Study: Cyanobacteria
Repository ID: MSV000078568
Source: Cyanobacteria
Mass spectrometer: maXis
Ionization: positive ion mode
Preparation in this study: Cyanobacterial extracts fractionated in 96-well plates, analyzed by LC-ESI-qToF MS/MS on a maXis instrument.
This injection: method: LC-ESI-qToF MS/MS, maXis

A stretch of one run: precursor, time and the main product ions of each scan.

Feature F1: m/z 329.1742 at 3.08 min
m/z        Abund
---------------------
113.058    58
139.028    51
169.023    59
187.036    56
207.165    55
227.094    64
229.134    67
231.095    52
265.163    60
270.230    61
283.103    54
287.123    216
289.150    62
290.135    52
312.759    61
320.077    56
327.140    86
329.171    999

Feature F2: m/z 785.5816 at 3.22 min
m/z        Abund
---------------------
138.011    94
149.091    76
189.093    80
190.088    82
221.156    88
269.110    78
295.163    80
297.122    90
413.198    85
429.177    87
431.026    85
474.149    87
488.326    80
628.176    97
709.982    83
711.632    85
783.318    108
785.574    999

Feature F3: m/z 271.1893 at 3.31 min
m/z        Abund
---------------------
97.064     72
131.002    78
135.117    72
147.033    98
148.051    76
151.049    75
168.129    81
173.091    82
187.090    88
191.114    69
192.094    105
197.084    87
201.089    73
209.124    120
211.102    76
213.958    88
222.081    85
271.188    999

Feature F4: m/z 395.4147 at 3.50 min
m/z        Abund
---------------------
109.063    99
140.141    190
160.115    80
177.100    78
189.064    88
191.106    80
205.087    81
213.129    80
247.090    84
297.176    133
314.772    74
323.259    94
323.769    81
332.269    85
332.764    74
343.267    82
352.213    74
395.410    999

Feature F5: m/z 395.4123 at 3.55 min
m/z        Abund
---------------------
107.091    89
119.054    96
140.142    114
148.079    75
150.978    76
156.090    114
177.086    76
181.119    73
195.104    84
259.010    73
265.106    104
282.292    129
305.118    84
312.928    79
313.178    123
315.178    72
338.663    89
395.410    999

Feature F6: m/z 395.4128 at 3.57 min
m/z        Abund
---------------------
129.070    80
140.142    123
169.171    84
183.128    78
193.047    80
197.106    89
198.133    80
235.012    84
253.080    99
261.158    101
282.293    87
316.165    95
350.658    94
360.661    107
372.681    78
375.215    135
393.213    155
395.409    999

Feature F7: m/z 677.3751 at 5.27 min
m/z        Abund
---------------------
220.928    92
279.188    111
290.159    90
311.125    90
345.236    129
355.184    142
357.248    92
393.154    98
394.652    96
453.821    94
482.320    96
515.321    103
516.323    154
544.139    98
556.259    88
557.193    100
558.006    88
677.368    999

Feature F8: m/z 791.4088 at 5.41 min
m/z        Abund
---------------------
154.135    86
192.026    81
228.131    83
314.275    172
325.186    79
357.199    81
385.232    102
405.203    88
432.235    84
435.203    86
512.183    96
535.166    123
659.366    183
660.351    110
660.444    81
661.363    107
773.290    112
791.401    999

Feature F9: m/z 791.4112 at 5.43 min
m/z        Abund
---------------------
226.103    78
230.158    72
293.051    77
293.211    75
301.175    77
357.139    106
388.287    77
507.131    78
535.160    74
611.301    72
629.343    168
658.894    88
659.365    232
660.359    101
662.439    95
787.329    88
789.444    95
791.403    999

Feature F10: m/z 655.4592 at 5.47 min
m/z        Abund
---------------------
291.191    322
327.228    999
328.232    208
371.156    45
372.167    41
387.248    433
388.249    178
390.254    41

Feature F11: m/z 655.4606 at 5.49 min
m/z        Abund
---------------------
139.040    97
173.102    76
213.120    88
244.077    97
291.191    310
294.101    78
295.102    76
327.226    999
328.231    272
387.249    554
388.251    115
390.270    101
442.172    74
449.274    92
473.352    78
485.152    78
609.128    94
652.379    87

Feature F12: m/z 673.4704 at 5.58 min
m/z        Abund
---------------------
123.119    76
143.101    79
175.090    96
211.057    76
215.028    120
222.131    78
273.149    78
313.173    81
313.273    73
327.228    999
328.232    168
387.249    678
388.255    196
415.077    117
424.159    79
511.307    76
637.331    87
671.266    96

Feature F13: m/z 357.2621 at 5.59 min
m/z        Abund
---------------------
98.977     19
105.070    19
125.097    26
146.074    27
189.113    20
199.106    32
201.097    19
267.143    20
269.111    44
271.125    27
311.159    22
312.167    21
313.291    21
315.111    23
339.192    24
341.209    25
355.183    42
357.260    999

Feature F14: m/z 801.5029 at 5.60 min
m/z        Abund
---------------------
305.140    123
313.274    164
327.224    132
404.242    208
420.112    141
435.103    134
437.114    231
438.183    157
442.223    134
507.174    136
511.313    120
532.851    116
547.296    134
561.231    127
706.318    146
711.305    125
712.436    120
801.493    999

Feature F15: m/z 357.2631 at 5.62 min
m/z        Abund
---------------------
93.068     21
137.131    25
145.099    28
147.081    26
167.085    22
172.937    31
173.104    30
191.067    24
225.080    22
227.136    26
234.039    24
237.168    25
259.135    25
278.151    22
279.191    22
310.731    27
355.185    35
357.260    999

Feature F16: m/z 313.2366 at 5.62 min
m/z        Abund
---------------------
104.057    56
106.084    80
119.091    55
127.081    51
129.068    49
151.049    59
200.132    51
233.184    53
251.193    50
252.223    51
271.175    57
280.230    54
295.225    59
298.270    86
304.889    47
311.135    54
311.233    48
313.233    999

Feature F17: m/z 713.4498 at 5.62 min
m/z        Abund
---------------------
197.036    56
199.095    60
224.084    63
318.241    87
327.229    73
347.185    64
349.189    139
352.241    62
369.332    96
387.364    82
399.207    64
408.221    54
408.261    61
535.039    56
601.279    73
711.283    74
711.397    62
713.440    999

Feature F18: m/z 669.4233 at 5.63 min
m/z        Abund
---------------------
191.000    54
242.276    64
264.038    54
277.348    67
303.175    84
303.277    56
307.149    70
313.275    137
357.143    64
388.269    59
427.309    77
469.023    64
511.290    129
666.346    58
666.453    67
667.275    62
667.333    84
669.416    999

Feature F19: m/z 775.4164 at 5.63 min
m/z        Abund
---------------------
175.100    643
179.062    677
231.113    689
299.116    654
313.272    999
407.179    758
433.232    792
485.196    609
494.676    609
553.899    609
613.359    953
619.913    609
659.358    953
660.362    701
710.762    689
751.919    654
771.447    689
773.408    907

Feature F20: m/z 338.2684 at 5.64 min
m/z        Abund
---------------------
124.032    127
133.060    95
159.129    93
167.082    89
170.074    87
199.162    119
206.114    414
209.114    93
215.074    87
220.124    103
232.040    87
259.277    103
277.179    87
295.221    117
307.155    85
318.235    93
336.248    383
338.265    999

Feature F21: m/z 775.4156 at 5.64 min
m/z        Abund
---------------------
175.113    118
237.137    124
299.171    141
309.147    120
321.263    116
341.217    116
365.199    149
381.209    141
407.176    139
428.279    126
463.719    118
613.352    139
650.617    130
659.358    391
660.368    194
772.404    122
773.346    178
775.408    999

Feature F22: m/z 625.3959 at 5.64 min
m/z        Abund
---------------------
153.084    105
155.063    60
242.283    79
257.136    65
292.846    62
293.129    59
299.064    71
325.171    60
347.162    61
389.264    60
439.276    60
462.353    71
488.194    60
511.281    69
526.300    70
536.218    62
623.312    80
625.389    999

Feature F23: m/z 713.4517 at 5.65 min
m/z        Abund
---------------------
119.084    711
123.046    557
123.081    490
240.255    500
242.287    480
318.234    653
333.227    557
351.217    519
387.237    730
417.213    711
438.280    461
577.156    817
621.150    999
622.164    836
623.938    500
694.360    500
711.281    461
711.404    922

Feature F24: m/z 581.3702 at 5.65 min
m/z        Abund
---------------------
129.053    63
133.101    60
184.112    73
238.106    66
242.281    125
247.140    72
271.164    63
341.147    67
353.268    70
357.161    56
358.143    60
377.665    68
418.780    62
497.278    56
537.532    57
579.276    82
579.344    95
581.365    999

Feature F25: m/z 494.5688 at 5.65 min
m/z        Abund
---------------------
121.069    571
121.095    516
134.104    494
161.098    494
187.144    779
193.080    527
215.097    648
237.112    582
242.284    999
243.131    516
287.172    538
362.189    593
368.966    538
383.283    538
429.256    516
478.275    549
488.309    593
491.683    505

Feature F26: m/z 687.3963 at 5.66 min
m/z        Abund
---------------------
139.150    60
213.072    93
242.284    93
302.181    69
303.119    75
313.272    79
357.067    62
357.146    117
402.080    62
402.220    69
429.147    64
497.303    199
498.311    81
630.249    68
669.384    62
684.249    61
685.376    301
687.391    999

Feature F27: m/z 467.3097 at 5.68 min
m/z        Abund
---------------------
163.072    141
191.068    157
211.094    185
229.054    141
229.157    136
242.279    166
290.196    185
313.276    233
340.049    133
358.799    163
385.231    527
409.787    163
415.119    149
436.183    149
464.154    209
465.149    356
465.276    233
467.306    999

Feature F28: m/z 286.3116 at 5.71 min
m/z        Abund
---------------------
91.050     48
119.010    51
131.084    39
133.101    39
162.844    51
168.091    52
185.127    39
215.181    46
216.129    40
230.019    40
230.194    66
239.235    44
266.142    41
267.145    43
267.210    42
268.305    40
284.291    100
286.308    999

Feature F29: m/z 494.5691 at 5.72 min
m/z        Abund
---------------------
97.113     69
158.961    83
193.113    64
237.161    60
239.236    147
242.284    71
256.049    61
313.271    399
323.339    61
331.283    112
332.284    68
363.178    57
397.308    74
415.242    73
457.095    66
457.299    74
480.328    71
494.563    999

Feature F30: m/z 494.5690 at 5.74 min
m/z        Abund
---------------------
105.066    49
118.048    53
137.127    46
180.065    46
203.182    46
239.236    69
240.243    48
242.280    65
243.136    47
253.115    46
313.269    135
314.278    67
416.259    50
427.240    61
463.278    61
463.784    45
492.129    56
494.564    999

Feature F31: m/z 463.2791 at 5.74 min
m/z        Abund
---------------------
117.092    257
193.155    233
197.184    228
213.137    219
218.018    290
221.132    266
242.277    224
265.057    224
297.174    233
329.160    338
333.239    233
394.328    814
395.325    243
396.333    285
454.211    238
460.333    999
461.282    485
461.338    423

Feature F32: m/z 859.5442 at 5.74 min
m/z        Abund
---------------------
294.108    54
331.772    54
394.326    366
395.331    107
396.329    70
413.701    58
427.258    78
461.267    61
468.282    64
484.240    55
489.097    53
494.597    53
515.312    99
516.314    92
680.293    55
856.572    62
857.443    70
859.536    999

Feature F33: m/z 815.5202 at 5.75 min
m/z        Abund
---------------------
185.065    39
257.066    35
303.726    35
310.093    53
313.142    34
313.273    44
394.326    153
395.331    51
419.117    36
437.335    42
443.206    40
444.268    52
476.342    33
659.364    37
811.496    46
812.441    37
813.422    36
815.511    999

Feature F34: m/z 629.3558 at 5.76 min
m/z        Abund
---------------------
145.046    23
155.031    26
239.242    41
240.239    26
313.276    56
314.274    29
317.204    33
372.351    37
373.109    55
475.323    29
476.359    19
497.308    129
498.309    78
499.318    36
627.002    19
627.349    25
627.366    26
629.352    999

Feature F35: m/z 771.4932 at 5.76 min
m/z        Abund
---------------------
139.080    23
146.098    19
215.182    20
250.090    18
267.992    18
283.166    19
313.262    26
331.281    23
367.213    37
394.323    49
395.328    21
642.347    18
692.354    20
723.475    21
768.353    23
769.291    18
769.435    29
771.485    999

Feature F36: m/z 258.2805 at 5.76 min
m/z        Abund
---------------------
147.124    59
167.136    58
188.979    53
189.157    47
200.096    45
202.808    43
213.132    49
221.775    42
240.197    57
240.271    42
256.299    570
258.277    999

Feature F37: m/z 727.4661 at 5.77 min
m/z        Abund
---------------------
135.053    10
189.110    10
221.227    10
227.100    11
287.151    16
313.144    11
313.272    27
315.185    10
343.228    11
354.005    10
363.309    12
372.178    12
394.324    11
403.226    13
429.264    11
441.219    10
725.409    23
727.460    999

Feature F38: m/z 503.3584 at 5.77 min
m/z        Abund
---------------------
141.049    32
142.937    33
159.117    33
227.130    32
245.104    58
245.134    36
313.104    31
313.270    50
343.162    32
383.215    38
385.230    48
420.293    32
424.080    35
425.237    34
429.264    59
473.215    32
501.266    64
503.354    999

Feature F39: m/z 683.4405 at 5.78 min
m/z        Abund
---------------------
167.072    10
197.098    9
199.106    10
201.159    10
243.084    9
252.128    9
285.075    11
287.139    16
301.081    11
313.271    17
339.217    9
371.161    40
497.311    48
498.303    11
570.640    9
597.328    12
681.349    14
683.434    999

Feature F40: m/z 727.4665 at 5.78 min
m/z        Abund
---------------------
214.118    15
276.064    12
309.217    13
313.269    16
327.242    15
331.135    13
376.228    12
386.257    12
394.323    15
419.220    15
445.502    12
497.306    12
549.389    13
691.731    12
725.189    14
725.384    17
725.419    19
727.459    999

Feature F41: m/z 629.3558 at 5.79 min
m/z        Abund
---------------------
185.043    30
236.148    36
239.234    43
313.274    47
319.222    45
333.199    32
335.119    39
349.175    33
349.734    36
373.107    93
374.110    36
430.370    32
497.307    236
498.306    61
499.332    40
515.329    32
627.362    38
629.350    999

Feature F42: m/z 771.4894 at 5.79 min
m/z        Abund
---------------------
145.108    444
159.124    476
165.069    365
232.951    452
256.323    412
265.025    397
349.173    373
351.168    444
357.963    381
367.219    682
371.167    492
379.299    373
494.572    975
497.346    444
685.370    516
735.504    444
757.370    388
769.416    999

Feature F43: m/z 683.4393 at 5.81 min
m/z        Abund
---------------------
137.059    12
175.130    12
185.043    10
277.134    10
313.273    10
313.281    17
371.159    42
372.164    22
437.319    12
497.311    37
523.319    11
527.220    10
560.384    10
641.385    18
679.926    13
680.407    12
681.381    17
683.431    999

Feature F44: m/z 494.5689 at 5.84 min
m/z        Abund
---------------------
171.112    30
227.106    29
239.239    29
242.282    33
271.316    34
289.136    26
303.029    26
330.082    37
331.026    26
365.158    27
394.197    33
395.225    26
414.304    27
416.239    27
418.256    27
492.289    51
492.780    31
494.565    999

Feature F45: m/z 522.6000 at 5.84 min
m/z        Abund
---------------------
98.029     82
107.085    78
236.139    69
239.109    68
266.105    79
270.314    125
309.242    74
384.005    85
427.247    62
437.223    111
452.355    62
461.725    74
487.233    68
490.352    74
490.449    68
507.333    62
519.819    64
522.595    999

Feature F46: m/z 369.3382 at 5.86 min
m/z        Abund
---------------------
123.123    755
141.160    455
165.089    488
175.084    533
205.164    522
209.112    455
227.131    744
239.179    477
267.213    666
269.306    466
270.315    544
271.325    888
277.282    466
295.718    544
311.173    477
345.207    522
367.278    999
369.335    888

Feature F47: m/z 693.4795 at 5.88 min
m/z        Abund
---------------------
107.048    78
155.070    64
161.134    64
163.110    70
270.318    94
271.314    68
301.095    61
311.222    64
327.162    65
369.189    64
370.245    65
371.165    80
407.168    61
649.415    64
686.417    65
691.321    74
691.445    69
693.475    999

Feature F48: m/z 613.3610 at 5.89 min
m/z        Abund
---------------------
185.043    107
228.985    112
235.149    118
264.132    112
270.308    246
271.312    141
313.275    250
357.124    137
497.305    200
499.398    112
501.847    116
534.239    107
535.237    118
585.175    123
610.399    182
611.327    178
611.401    143
613.353    999

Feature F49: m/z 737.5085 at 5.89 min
m/z        Abund
---------------------
155.058    87
235.060    90
261.161    77
262.033    98
270.307    80
271.214    77
300.691    92
331.221    101
333.202    77
335.217    90
365.253    82
429.254    126
430.265    119
623.343    114
735.362    98
735.402    85
735.465    118
737.502    999

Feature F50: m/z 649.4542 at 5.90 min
m/z        Abund
---------------------
107.050    60
135.077    66
175.142    67
181.090    66
211.169    66
229.112    66
235.048    70
270.319    74
303.261    67
371.153    96
406.330    63
438.189    67
467.347    64
612.887    64
642.150    63
647.343    63
647.415    381
649.447    999

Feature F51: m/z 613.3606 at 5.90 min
m/z        Abund
---------------------
185.040    967
215.194    505
263.085    526
270.320    838
313.262    891
313.285    548
315.059    548
339.213    515
357.114    730
413.058    580
451.293    569
497.301    880
579.282    569
592.706    505
610.315    708
610.407    580
610.465    548
611.327    999

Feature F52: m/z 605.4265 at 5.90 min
m/z        Abund
---------------------
143.085    63
158.966    63
223.138    63
226.960    71
319.216    63
362.921    63
427.358    69
442.336    66
518.277    67
559.422    61
564.381    66
582.199    59
588.087    73
589.357    83
603.386    61
603.463    60
603.847    77
605.423    999

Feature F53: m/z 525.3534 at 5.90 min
m/z        Abund
---------------------
133.088    81
232.116    70
277.183    90
307.236    78
313.291    110
347.178    70
367.318    73
369.240    74
385.227    78
409.244    71
429.261    113
430.251    95
522.263    102
522.593    999
522.691    112
523.299    96
523.595    276
525.350    915

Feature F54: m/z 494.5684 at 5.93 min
m/z        Abund
---------------------
133.099    82
146.105    87
173.094    68
204.091    66
209.135    66
213.158    68
231.116    75
241.141    76
251.089    102
271.122    63
324.060    73
345.829    93
361.269    59
429.261    127
430.290    66
462.358    68
477.341    76
494.563    999

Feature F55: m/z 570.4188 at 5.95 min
m/z        Abund
---------------------
160.095    385
163.121    459
195.077    663
197.075    369
215.024    393
231.101    524
243.085    352
306.145    352
307.243    369
311.233    352
358.931    409
359.131    360
407.304    524
416.313    999
417.321    475
516.361    344
529.080    344
568.900    360

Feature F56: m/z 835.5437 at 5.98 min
m/z        Abund
---------------------
97.068     46
211.094    52
226.947    48
253.115    46
309.214    129
313.271    62
335.291    50
369.238    612
370.239    148
371.246    52
428.109    65
429.259    999
430.262    233
431.269    68
441.717    49
709.458    51
831.463    63
832.474    47

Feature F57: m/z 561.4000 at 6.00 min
m/z        Abund
---------------------
153.052    59
172.087    57
189.129    60
263.127    68
270.320    84
271.329    57
292.128    59
314.265    61
401.238    57
411.037    57
415.164    59
429.259    68
504.178    55
519.274    59
545.193    54
559.271    97
559.391    72
561.396    999

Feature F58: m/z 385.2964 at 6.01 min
m/z        Abund
---------------------
100.073    569
107.083    658
109.103    746
151.052    734
166.085    607
231.098    683
264.206    683
273.201    822
310.307    594
325.304    594
333.762    632
347.244    708
360.196    696
365.294    658
367.344    658
368.294    632
383.218    999
383.280    809

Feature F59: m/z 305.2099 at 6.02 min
m/z        Abund
---------------------
95.084     39
119.078    31
121.010    33
122.111    33
136.147    40
145.091    36
149.125    33
189.167    34
201.028    33
242.159    31
265.209    36
300.881    39
303.192    35
303.230    39
305.207    999

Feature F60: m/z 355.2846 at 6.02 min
m/z        Abund
---------------------
97.060     58
113.029    80
147.119    72
265.258    81
284.292    64
298.287    70
302.298    62
314.309    73
314.332    65
315.199    90
321.242    157
325.321    69
328.081    76
338.338    70
338.379    126
345.188    83
353.267    75
355.279    999
